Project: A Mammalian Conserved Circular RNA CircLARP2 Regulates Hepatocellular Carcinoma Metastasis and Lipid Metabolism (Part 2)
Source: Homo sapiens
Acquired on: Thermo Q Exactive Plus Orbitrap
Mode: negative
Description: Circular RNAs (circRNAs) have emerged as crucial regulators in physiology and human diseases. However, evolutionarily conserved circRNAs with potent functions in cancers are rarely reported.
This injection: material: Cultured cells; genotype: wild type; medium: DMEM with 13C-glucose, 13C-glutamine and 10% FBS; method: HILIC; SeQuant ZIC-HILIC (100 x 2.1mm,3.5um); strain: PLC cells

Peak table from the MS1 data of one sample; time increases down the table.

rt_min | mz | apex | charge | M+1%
2.75 | 332.219 | 1.6e5 | - | -
2.77 | 899.599 | 1.5e5 | - | -
2.77 | 159.103 | 1.9e5 | - | -
2.80 | 401.088 | 1.7e5 | - | -
2.80 | 374.255 | 7.2e5 | 1 | 21
2.80 | 236.096 | 3.0e5 | - | -
2.80 | 364.226 | 1.9e5 | - | -
2.81 | 213.113 | 1.6e5 | - | -
2.82 | 152.035 | 2.5e5 | - | -
2.83 | 329.955 | 1.7e5 | - | -
2.84 | 326.903 | 2.1e5 | - | -
2.84 | 173.118 | 1.8e5 | - | -
2.85 | 394.891 | 2.6e5 | - | -
2.85 | 362.875 | 2.2e5 | - | -
2.85 | 887.558 | 2.1e5 | - | -
2.85 | 886.551 | 2.0e5 | - | -
2.85 | 902.609 | 1.5e5 | - | -
2.85 | 888.561 | 2.5e5 | - | -
2.85 | 890.570 | 1.6e5 | - | -
2.86 | 372.239 | 1.8e5 | 1 | 21
2.87 | 367.906 | 2.1e5 | - | -
2.87 | 649.174 | 1.9e5 | 1 | 42
2.89 | 217.087 | 2.2e5 | - | -
2.89 | 184.040 | 4.7e5 | 1 | 13
2.90 | 215.129 | 7.2e5 | 1 | 11
2.90 | 299.919 | 3.5e5 | - | -
2.91 | 179.071 | 1.8e5 | - | -
2.91 | 327.218 | 2.6e5 | 1 | 20
2.92 | 449.276 | 6.4e5 | 1 | 22
2.95 | 159.102 | 3.9e5 | - | -
2.95 | 431.229 | 1.9e5 | 1 | 25
2.95 | 264.158 | 1.9e5 | - | -
2.95 | 300.135 | 1.6e5 | - | -
2.96 | 310.164 | 6.5e5 | 1 | 20
2.98 | 227.129 | 2.4e5 | - | -
3.02 | 221.082 | 2.1e5 | - | -
3.07 | 345.228 | 1.5e5 | - | -
3.08 | 251.096 | 2.0e5 | - | -
3.08 | 357.093 | 2.2e5 | - | -
3.08 | 289.106 | 1.7e5 | - | -
3.10 | 221.118 | 3.4e5 | - | -
3.10 | 317.101 | 3.2e5 | - | -
3.10 | 119.907 | 1.5e5 | - | -
3.11 | 401.187 | 1.5e5 | 1 | 25
3.11 | 229.144 | 3.5e5 | - | -
3.13 | 207.103 | 9.4e5 | 1 | 13
3.13 | 179.108 | 1.6e5 | - | -
3.13 | 251.092 | 2.6e5 | - | -
3.13 | 399.239 | 2.6e5 | 1 | 26
3.13 | 311.186 | 1.6e5 | - | -
3.14 | 236.078 | 2.7e5 | - | -
3.16 | 376.270 | 1.5e5 | 1 | 36
3.17 | 118.927 | 4.5e5 | - | -
3.17 | 253.145 | 2.7e5 | - | -
3.17 | 209.155 | 2.0e5 | - | -
3.17 | 256.192 | 1.8e5 | - | -
3.18 | 173.035 | 3.7e5 | - | -
3.18 | 773.167 | 1.7e5 | 1 | 39
3.18 | 775.165 | 2.0e5 | 1 | 29
3.19 | 283.061 | 3.7e5 | 1 | 18
3.20 | 177.092 | 1.0e6 | 1 | 10
3.20 | 136.892 | 5.9e5 | - | -
3.20 | 191.108 | 2.9e5 | - | -
3.21 | 144.923 | 7.7e5 | - | -
3.21 | 342.855 | 2.0e5 | - | -
3.21 | 501.110 | 1.7e5 | 1 | 38
3.21 | 760.514 | 2.8e5 | - | -
3.21 | 506.196 | 2.3e5 | - | -
3.21 | 410.221 | 1.6e5 | - | -
3.24 | 173.118 | 9.6e5 | 1 | 12
3.24 | 159.939 | 1.6e5 | - | -
3.24 | 763.524 | 1.5e5 | - | -
3.24 | 185.082 | 1.7e5 | - | -
3.24 | 303.145 | 1.5e5 | - | -
3.25 | 340.860 | 2.7e5 | - | -
3.25 | 174.887 | 1.9e5 | - | -
3.26 | 761.517 | 1.6e5 | 1 | 65
3.26 | 751.206 | 3.6e5 | 1 | 39
3.26 | 358.260 | 2.2e5 | - | -
3.26 | 258.901 | 1.8e5 | - | -
3.27 | 376.270 | 4.4e5 | 1 | 19
3.28 | 280.061 | 2.0e5 | - | -
3.28 | 199.851 | 5.1e5 | - | -
3.31 | 160.935 | 6.6e5 | - | -
3.31 | 257.857 | 1.8e5 | - | -
3.32 | 325.202 | 5.1e5 | 1 | 21
3.32 | 198.864 | 1.7e5 | - | -
3.33 | 101.924 | 1.5e5 | - | -
3.34 | 148.919 | 4.9e5 | - | -
3.34 | 329.233 | 3.4e5 | 1 | 16
3.34 | 102.938 | 3.3e5 | - | -
3.34 | 187.134 | 3.3e5 | - | -
3.34 | 416.191 | 4.5e5 | 1 | 23
3.34 | 522.115 | 2.1e5 | 1 | 27
3.35 | 372.185 | 1.1e6 | 1 | 23
3.35 | 417.182 | 8.2e5 | 1 | 22
3.35 | 174.864 | 3.3e5 | - | -
3.35 | 401.187 | 3.1e5 | 1 | 32
3.35 | 113.926 | 2.4e5 | - | -
3.35 | 197.049 | 1.6e5 | - | -
3.35 | 176.859 | 1.6e5 | - | -
3.35 | 207.139 | 1.0e6 | 1 | 17
3.35 | 159.975 | 8.1e5 | - | -
3.35 | 187.942 | 7.5e5 | - | -
3.35 | 485.169 | 3.3e5 | - | -
3.35 | 160.974 | 2.2e5 | - | -
3.35 | 189.932 | 1.6e5 | - | -
3.36 | 118.927 | 6.0e5 | - | -
3.36 | 243.160 | 4.6e5 | 1 | 14
3.36 | 156.981 | 3.6e5 | - | -
3.36 | 358.260 | 2.9e5 | - | -
3.36 | 132.923 | 2.9e5 | - | -
3.36 | 590.103 | 2.7e5 | - | -
3.36 | 376.270 | 2.2e5 | - | -
3.36 | 135.895 | 2.1e5 | - | -
3.36 | 128.928 | 1.6e5 | - | -
3.36 | 356.244 | 3.4e5 | 1 | 21
3.37 | 658.091 | 1.9e5 | 1 | 27
3.37 | 592.098 | 1.9e5 | - | -
3.37 | 786.531 | 1.6e5 | - | -
3.38 | 129.936 | 1.8e5 | - | -
3.41 | 309.171 | 3.7e5 | 1 | 22
3.42 | 270.207 | 3.9e5 | 1 | 17
3.42 | 376.270 | 2.6e5 | - | -
3.44 | 237.150 | 5.4e5 | 1 | 14
3.44 | 307.116 | 3.6e5 | - | -
3.44 | 217.854 | 1.9e5 | - | -
3.44 | 230.869 | 2.5e5 | - | -
3.44 | 216.854 | 8.6e5 | - | -
3.44 | 201.859 | 4.9e5 | - | -
3.44 | 198.864 | 2.4e5 | - | -
3.45 | 429.150 | 3.4e5 | 1 | 28
3.45 | 220.147 | 3.2e5 | - | -
3.45 | 351.134 | 2.1e5 | - | -
3.45 | 497.138 | 1.7e5 | 1 | 26
3.45 | 393.101 | 1.7e5 | - | -
3.45 | 447.109 | 1.6e5 | - | -
3.47 | 125.873 | 1.5e5 | - | -
3.48 | 210.077 | 2.5e5 | - | -
3.49 | 356.244 | 3.9e5 | 1 | 17
3.52 | 208.825 | 1.6e5 | - | -
3.53 | 263.165 | 4.9e5 | 1 | 24
3.54 | 309.171 | 2.0e5 | - | -
3.55 | 286.841 | 1.7e5 | - | -
3.56 | 431.220 | 7.3e5 | 1 | 26
3.56 | 393.228 | 2.9e5 | 1 | 21
3.57 | 187.134 | 7.0e5 | 1 | 11
3.58 | 342.228 | 2.7e5 | - | -
3.58 | 118.900 | 1.6e5 | - | -
3.58 | 224.093 | 3.8e5 | - | -
3.60 | 268.868 | 1.5e5 | - | -
3.61 | 118.927 | 4.3e5 | - | -
3.63 | 308.223 | 3.7e5 | 1 | 16
3.63 | 840.982 | 2.9e5 | - | -
3.64 | 855.035 | 6.3e5 | 1 | 56
3.64 | 789.544 | 1.7e5 | - | -
3.65 | 270.862 | 8.0e5 | - | -
3.66 | 354.829 | 2.5e5 | - | -
3.68 | 358.260 | 2.6e5 | 1 | 18
3.68 | 388.177 | 1.8e5 | - | -
3.69 | 199.851 | 4.6e5 | - | -
3.69 | 249.150 | 3.3e5 | 1 | 15
3.69 | 459.203 | 2.9e5 | 1 | 35
3.69 | 788.545 | 1.9e5 | - | -
3.70 | 342.228 | 3.6e5 | - | -
3.70 | 256.846 | 2.3e5 | - | -
3.71 | 218.853 | 1.5e5 | - | -
3.71 | 300.124 | 5.6e5 | 1 | 19
3.71 | 342.855 | 2.6e5 | - | -
3.71 | 544.822 | 1.6e5 | - | -
3.72 | 340.859 | 3.1e5 | - | -
3.72 | 384.267 | 3.6e5 | 1 | 25
3.72 | 182.900 | 3.1e5 | - | -
3.72 | 331.249 | 1.6e5 | - | -
3.72 | 566.188 | 8.3e5 | 1 | 43
3.72 | 594.220 | 5.2e5 | 1 | 46
3.72 | 476.834 | 1.7e5 | - | -
3.73 | 431.184 | 1.6e5 | - | -
3.75 | 313.238 | 2.3e5 | - | -
3.75 | 308.223 | 5.0e5 | 1 | 17
3.76 | 158.978 | 1.7e5 | - | -
3.76 | 354.228 | 2.9e5 | 1 | 24
3.77 | 286.239 | 7.5e5 | 1 | 21
3.78 | 360.276 | 5.8e5 | 1 | 19
3.79 | 387.287 | 2.1e5 | - | -
3.80 | 334.091 | 2.5e5 | - | -
3.80 | 356.073 | 1.9e5 | - | -
3.80 | 288.085 | 2.3e5 | - | -
3.81 | 327.196 | 3.7e5 | 1 | 24
3.81 | 251.165 | 2.7e5 | - | -
3.81 | 358.260 | 2.7e5 | - | -
3.83 | 348.858 | 1.6e5 | - | -
3.84 | 342.228 | 1.6e5 | - | -
3.85 | 257.049 | 2.7e5 | - | -
3.86 | 337.119 | 3.0e5 | - | -
3.88 | 312.989 | 1.9e5 | - | -
3.89 | 309.207 | 2.2e5 | - | -
3.90 | 311.223 | 6.4e5 | 1 | 22
3.90 | 350.247 | 1.9e5 | - | -
3.91 | 444.223 | 1.7e5 | - | -
3.91 | 358.260 | 1.5e5 | - | -
3.92 | 118.927 | 4.8e5 | - | -
3.93 | 134.894 | 6.7e5 | - | -
3.93 | 345.168 | 2.5e5 | - | -
3.93 | 339.100 | 2.4e5 | - | -
3.93 | 308.223 | 1.7e5 | - | -
3.93 | 367.150 | 5.2e5 | 1 | 17
3.93 | 413.156 | 2.0e5 | 1 | 26
3.93 | 425.112 | 1.7e5 | - | -
3.93 | 346.296 | 1.9e5 | - | -
3.94 | 323.223 | 5.7e5 | 1 | 19
3.95 | 239.067 | 9.9e5 | 1 | 11
3.96 | 497.348 | 6.7e5 | 1 | 34
3.97 | 134.895 | 1.1e6 | - | -
3.98 | 213.069 | 5.0e5 | 1 | 15
3.98 | 118.927 | 4.4e5 | - | -
3.98 | 132.868 | 3.1e5 | - | -
4.01 | 422.816 | 1.7e5 | - | -
4.02 | 247.170 | 8.4e5 | 1 | 16
4.03 | 509.336 | 7.4e5 | 1 | 28
4.03 | 215.165 | 2.1e5 | - | -
4.04 | 118.927 | 4.9e5 | - | -
4.05 | 313.238 | 4.5e5 | 1 | 20
4.06 | 342.855 | 2.2e5 | - | -
4.06 | 340.859 | 2.9e5 | - | -
4.06 | 340.940 | 2.9e5 | - | -
4.07 | 332.844 | 1.5e5 | - | -
4.10 | 134.865 | 1.7e5 | - | -
4.11 | 345.132 | 7.6e5 | 1 | 21
4.11 | 309.207 | 2.6e5 | 1 | 21
4.11 | 413.119 | 2.2e5 | - | -
4.11 | 235.011 | 1.9e5 | - | -
4.11 | 233.014 | 2.4e5 | - | -
4.12 | 416.845 | 1.5e5 | - | -
4.13 | 136.894 | 4.3e5 | - | -
4.13 | 271.862 | 1.9e5 | - | -
4.16 | 315.254 | 7.6e5 | 1 | 21
4.17 | 313.238 | 5.2e5 | 1 | 25
4.18 | 346.862 | 3.8e5 | 1 | 13
4.18 | 278.875 | 2.3e5 | - | -
4.19 | 295.228 | 3.1e5 | 1 | 22
4.19 | 220.846 | 2.3e5 | - | -
4.21 | 118.927 | 4.5e5 | - | -
4.23 | 594.220 | 4.7e5 | 1 | 49
4.23 | 622.251 | 2.6e5 | 1 | 61
4.24 | 476.834 | 1.7e5 | - | -
4.24 | 412.298 | 1.6e5 | - | -
4.25 | 470.348 | 1.7e5 | - | -
4.27 | 298.894 | 2.7e5 | - | -
4.27 | 250.887 | 1.9e5 | - | -
4.28 | 473.299 | 2.0e5 | - | -
4.28 | 345.109 | 2.6e5 | - | -
4.28 | 470.289 | 2.3e5 | 1 | 34
4.28 | 380.221 | 3.7e5 | 1 | 26
4.28 | 544.822 | 1.7e5 | - | -
4.28 | 215.165 | 1.5e5 | - | -
4.29 | 313.909 | 4.0e5 | - | -
4.29 | 414.850 | 3.8e5 | 1 | 20
4.31 | 118.927 | 4.0e5 | - | -
4.31 | 383.242 | 2.9e5 | 1 | 25
4.32 | 271.228 | 3.0e5 | 1 | 23
4.34 | 190.900 | 1.7e5 | - | -
4.34 | 293.179 | 2.4e5 | - | -
4.34 | 478.847 | 2.0e5 | - | -
4.34 | 470.348 | 2.0e5 | - | -
4.35 | 118.927 | 4.3e5 | - | -
4.36 | 370.166 | 2.8e5 | 1 | 22
4.36 | 479.338 | 3.7e5 | 1 | 27
4.37 | 429.249 | 4.6e5 | 1 | 33
4.40 | 223.841 | 5.0e5 | - | -
4.41 | 311.223 | 2.9e5 | - | -
4.42 | 484.364 | 2.6e5 | - | -
4.42 | 295.228 | 1.0e6 | 1 | 21
4.42 | 243.953 | 1.8e5 | - | -
4.42 | 271.228 | 3.8e5 | - | -
4.43 | 134.894 | 6.6e5 | - | -
4.46 | 363.215 | 1.5e5 | - | -
4.46 | 158.978 | 2.3e5 | - | -
4.46 | 184.916 | 4.2e5 | - | -
4.46 | 429.301 | 2.9e5 | 1 | 30
4.47 | 118.927 | 4.2e5 | - | -
4.47 | 274.885 | 4.1e5 | - | -
4.47 | 374.328 | 4.2e5 | 1 | 23
4.47 | 314.270 | 3.2e5 | 1 | 21
4.48 | 221.155 | 2.2e5 | - | -
4.49 | 215.922 | 3.7e5 | - | -
4.50 | 165.041 | 3.7e5 | - | -
4.50 | 271.228 | 3.4e5 | - | -
4.50 | 293.212 | 3.8e5 | 1 | 25
4.51 | 498.263 | 2.0e5 | - | -
4.51 | 260.902 | 1.6e5 | - | -
4.52 | 262.912 | 4.1e5 | - | -
4.52 | 118.927 | 3.9e5 | - | -
4.52 | 525.343 | 3.1e5 | 1 | 41
4.52 | 484.364 | 2.6e5 | 1 | 22
4.52 | 524.340 | 2.1e5 | - | -
4.53 | 515.309 | 2.9e5 | 1 | 34
4.53 | 512.299 | 2.5e5 | 1 | 27
4.53 | 522.333 | 2.0e5 | - | -
4.53 | 527.350 | 2.0e5 | - | -
4.53 | 520.326 | 1.6e5 | - | -
4.53 | 523.336 | 2.4e5 | - | -
4.53 | 242.943 | 4.9e5 | - | -
4.54 | 188.903 | 4.4e5 | - | -
4.54 | 216.934 | 1.9e5 | - | -
4.55 | 421.260 | 2.8e5 | 1 | 21
4.56 | 285.877 | 5.1e5 | - | -
4.57 | 160.977 | 1.5e5 | - | -
4.57 | 310.914 | 1.9e5 | - | -
4.57 | 484.832 | 1.8e5 | - | -
4.57 | 446.906 | 1.6e5 | - | -
4.58 | 131.944 | 9.0e5 | - | -
4.58 | 320.871 | 2.6e5 | - | -
4.58 | 271.228 | 1.9e5 | - | -
4.58 | 189.008 | 1.6e5 | - | -
4.59 | 260.916 | 1.0e6 | - | -
4.59 | 330.899 | 7.4e5 | 1 | 9
4.59 | 102.957 | 5.5e5 | - | -
4.59 | 466.873 | 3.4e5 | - | -
4.59 | 378.918 | 2.7e5 | - | -
4.59 | 578.871 | 2.3e5 | - | -
4.59 | 454.850 | 1.9e5 | - | -
4.59 | 339.911 | 1.8e5 | - | -
4.59 | 194.924 | 8.4e5 | - | -
4.59 | 114.934 | 7.9e5 | - | -
4.59 | 464.878 | 7.8e5 | - | -
4.59 | 532.866 | 5.3e5 | - | -
4.59 | 118.927 | 4.4e5 | - | -
4.59 | 522.838 | 1.6e5 | - | -
4.59 | 196.922 | 1.5e5 | - | -
4.60 | 600.854 | 4.2e5 | - | -
4.60 | 510.883 | 2.9e5 | - | -
4.60 | 668.842 | 2.7e5 | - | -
4.60 | 534.861 | 2.1e5 | - | -
4.60 | 126.930 | 1.6e5 | - | -
4.60 | 646.858 | 1.5e5 | - | -
4.60 | 318.875 | 3.9e5 | - | -
4.60 | 388.858 | 3.7e5 | - | -
4.60 | 308.916 | 2.9e5 | - | -
4.60 | 310.931 | 2.7e5 | - | -
4.60 | 160.935 | 7.4e5 | - | -
4.60 | 159.979 | 2.4e5 | - | -
4.60 | 159.939 | 2.2e5 | - | -
4.61 | 411.254 | 1.8e5 | - | -
4.62 | 498.263 | 1.9e5 | - | -
4.62 | 261.253 | 1.8e5 | - | -
4.62 | 263.260 | 3.2e5 | - | -
4.62 | 580.309 | 1.7e5 | - | -
4.63 | 255.233 | 1.1e6 | 1 | 17
4.63 | 267.273 | 7.2e5 | 1 | 14
4.63 | 265.266 | 6.1e5 | 1 | 20
4.63 | 269.280 | 4.8e5 | - | -
4.63 | 512.320 | 3.8e5 | 1 | 24
4.63 | 144.103 | 3.5e5 | - | -
4.63 | 444.333 | 2.9e5 | - | -
4.63 | 456.373 | 2.6e5 | - | -
4.63 | 454.367 | 2.2e5 | - | -
4.63 | 522.354 | 1.8e5 | - | -
4.63 | 524.360 | 1.7e5 | - | -
4.63 | 526.367 | 1.7e5 | - | -
4.64 | 104.929 | 2.3e5 | - | -
4.64 | 365.231 | 3.5e5 | 1 | 22
4.65 | 269.212 | 1.7e5 | - | -
4.66 | 321.243 | 2.7e5 | - | -
4.67 | 421.260 | 2.8e5 | - | -
4.67 | 350.125 | 1.6e5 | - | -
4.67 | 549.352 | 8.9e5 | - | -
4.67 | 481.304 | 3.4e5 | 1 | 17
4.67 | 557.379 | 2.2e5 | - | -
4.67 | 545.338 | 1.8e5 | - | -
4.67 | 253.217 | 1.8e5 | - | -
4.67 | 674.290 | 1.7e5 | 1 | 40
4.68 | 551.359 | 1.1e6 | - | -
4.68 | 550.355 | 7.4e5 | - | -
4.68 | 555.372 | 7.3e5 | 1 | 17
4.68 | 609.312 | 6.9e5 | 1 | 31
4.68 | 552.362 | 6.9e5 | - | -
4.68 | 547.345 | 4.7e5 | - | -
4.68 | 606.303 | 4.1e5 | 1 | 45
4.68 | 677.300 | 2.8e5 | 1 | 27
4.68 | 531.296 | 2.3e5 | - | -
4.68 | 478.293 | 2.3e5 | - | -
4.68 | 524.339 | 8.0e5 | - | -
4.68 | 548.349 | 5.6e5 | - | -
4.68 | 520.326 | 4.5e5 | - | -
4.68 | 546.342 | 4.2e5 | - | -
4.68 | 518.319 | 2.5e5 | - | -
4.68 | 627.271 | 1.6e5 | 1 | 26
4.68 | 619.346 | 1.6e5 | - | -
4.69 | 512.299 | 8.7e5 | 1 | 25
4.69 | 521.329 | 7.4e5 | - | -
4.69 | 522.333 | 6.8e5 | - | -
4.69 | 118.927 | 4.9e5 | - | -
4.69 | 529.356 | 4.4e5 | - | -
4.69 | 519.323 | 3.3e5 | - | -
4.69 | 271.228 | 2.6e5 | - | -
4.69 | 583.297 | 2.2e5 | - | -
4.69 | 593.330 | 1.9e5 | 1 | 45
4.69 | 335.131 | 1.9e5 | - | -
4.69 | 455.289 | 1.8e5 | - | -
